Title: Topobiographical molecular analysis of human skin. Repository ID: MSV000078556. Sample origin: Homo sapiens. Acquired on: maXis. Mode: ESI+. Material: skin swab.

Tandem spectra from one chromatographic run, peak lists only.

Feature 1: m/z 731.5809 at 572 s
strong (>30%): 310.2813 309.2784
medium (5-30%): 729.5377 728.4509 699.0052 698.4856 649.4484 337.1047 298.7394 141.1160

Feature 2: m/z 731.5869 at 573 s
strong (>30%): 309.2799
medium (5-30%): 729.5439 728.4863 698.9993 698.4854 592.4659 310.2818 255.2372 227.1235 133.0905

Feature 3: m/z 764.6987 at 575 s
strong (>30%): 284.2660 283.2641
medium (5-30%): 762.8653 762.6587 761.5369 445.3166 323.2874 307.2610 291.2041 135.1212

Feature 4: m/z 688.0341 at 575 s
strong (>30%): 686.5175 686.0148 685.5156 685.0140 231.1952 173.1532 115.1118
medium (5-30%): 685.6172 298.7321 291.2101

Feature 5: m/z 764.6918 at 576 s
strong (>30%): 283.2614
medium (5-30%): 762.6780 565.4414 486.3475 323.2910 307.2630 285.2627 284.2650 233.1756 115.1109

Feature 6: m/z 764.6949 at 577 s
strong (>30%): 762.6731 283.2631
medium (5-30%): 761.6690 590.4923 323.2930 291.1794 289.2353 267.1606 255.1480 233.1717

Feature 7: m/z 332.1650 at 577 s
strong (>30%): 149.0593
medium (5-30%): 150.0634 105.0334
weak (<5%): 272.1263 269.8572 184.8880 161.0269 148.1288 129.9892 106.0369

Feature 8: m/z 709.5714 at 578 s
strong (>30%): 366.1394 365.1357
medium (5-30%): 309.2783
weak (<5%): 707.5723 707.2825 706.5936 368.6643 367.1394 310.2838 265.2564

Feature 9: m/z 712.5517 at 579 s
strong (>30%): 710.0388 709.5335 365.1350 310.2765 309.2774
medium (5-30%): 711.0314 710.5405 368.1416 366.1354 177.0920

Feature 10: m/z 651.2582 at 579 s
strong (>30%): 337.1038
medium (5-30%): 648.5085 365.1294 338.1080 311.9333 149.0618 125.0612
weak (<5%): 511.2559 338.1573 270.0606

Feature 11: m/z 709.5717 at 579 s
strong (>30%): 365.1360
medium (5-30%): 366.1383 309.2781
weak (<5%): 707.5835 707.2557 393.2058 368.1432 367.1424 310.2847 133.0858

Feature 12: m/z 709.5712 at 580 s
strong (>30%): 365.1364
medium (5-30%): 367.1403 366.1385 310.2827 309.2804
weak (<5%): 707.5630 707.4813 706.5340 311.2888 245.2019

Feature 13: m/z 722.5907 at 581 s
strong (>30%): 720.6300 720.5573 719.9991 719.8869 714.5504 381.1110 309.2830 283.2666 117.0936 115.1086

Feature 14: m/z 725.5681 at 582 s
strong (>30%): 723.5567 723.0522 722.5510
medium (5-30%): 724.0555 723.3339 723.1769 714.0425 269.7179 233.1739 173.1530

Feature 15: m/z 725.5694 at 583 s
strong (>30%): 723.5530 723.0564 722.5505
medium (5-30%): 724.0561 722.3203 722.0375 714.0427 231.1937 173.1528 115.1107

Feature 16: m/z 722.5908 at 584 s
strong (>30%): 720.6324 715.0403 714.5411 714.0400 284.2618 283.2638 233.1766 173.1551 117.0912 115.1110

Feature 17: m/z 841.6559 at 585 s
strong (>30%): 839.6367 839.1353 838.6379 173.1530
medium (5-30%): 840.1385 839.5491 233.1740 231.1967 227.2040 117.0915

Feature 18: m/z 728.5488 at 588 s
strong (>30%): 726.0345 725.5316 725.0283
medium (5-30%): 727.0338 726.5347 717.0241
weak (<5%): 429.2804 173.1523 117.0912 115.1121

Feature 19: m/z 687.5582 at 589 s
strong (>30%): 309.2787
medium (5-30%): 685.8329 685.5732 685.5117 684.0496 401.2289 353.3046 310.2772 283.2675 141.1188

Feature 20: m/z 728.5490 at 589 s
strong (>30%): 726.0325 725.5314 725.0279
medium (5-30%): 727.0377 726.5961 726.5305 717.5173 173.1537
weak (<5%): 371.2474 301.2184

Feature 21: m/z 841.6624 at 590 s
strong (>30%): 839.6469 839.1339 838.6343 115.1105
medium (5-30%): 840.1379 494.8989 231.1938 226.9565 175.1299 173.1556

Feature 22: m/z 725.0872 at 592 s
strong (>30%): 723.5545 723.0527 722.5513
medium (5-30%): 716.5204 714.5386 714.0356 231.1944 173.1530 117.0921 115.1117

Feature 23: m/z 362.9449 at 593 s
strong (>30%): 163.0753 105.0333
medium (5-30%): 251.1592 243.0974 226.9534 219.2084 164.0780 158.9653 106.0373

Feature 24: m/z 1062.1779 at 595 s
strong (>30%): 141.1131
medium (5-30%): 977.7324 626.3627 430.2373 414.8426 337.1187 250.9386 142.1138 113.0849 112.0873

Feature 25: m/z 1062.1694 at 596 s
strong (>30%): 141.1131
medium (5-30%): 890.4959 555.5769 230.1054 219.1111 186.0849 142.1128 133.0698 112.0866 107.0839
